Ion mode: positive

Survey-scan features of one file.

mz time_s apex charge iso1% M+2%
658.931 190 6.7e3 1 40 -
712.026 190 6.4e3 - - -
543.511 190 6.0e3 - - -
923.855 190 5.8e3 2 91 -
718.688 190 5.5e3 3 69 -
173.080 190 4.6e3 - - -
742.893 190 4.5e3 2 103 -
613.370 190 4.4e3 3 98 -
610.918 190 3.8e3 3 68 -
471.921 190 3.7e3 - - -
541.244 190 3.5e3 - - -
628.893 190 3.4e3 3 90 -
229.142 190 2.1e4 1 13 -
723.682 190 7.0e3 3 115 -
875.017 190 6.2e3 - - -
291.110 190 4.0e3 - - -
301.074 190 4.0e3 - - -
609.305 190 5.5e3 2 70 -
875.213 190 4.5e3 - - -
875.417 190 3.9e3 - - -
204.106 190 3.4e3 - - -
565.290 190 3.7e3 3 86 -
241.105 191 2.2e4 - - -
477.305 191 4.2e3 2 54 -
236.070 191 3.5e3 - - -
239.966 191 9.0e3 - - -
521.805 191 6.5e3 2 60 -
740.459 191 3.6e3 - - -
544.284 191 3.4e3 - - -
581.319 192 5.0e3 2 67 -
282.907 192 3.5e3 - - -
503.783 192 5.0e3 - - -
837.996 192 4.5e3 - - -
188.069 192 4.7e3 - - -
735.072 193 1.1e4 3 138 -
548.793 193 1.1e4 2 53 -
854.812 193 1.9e4 - - -
855.015 193 1.7e4 - - -
855.207 193 1.1e4 - - -
854.406 193 7.9e3 1 75 -
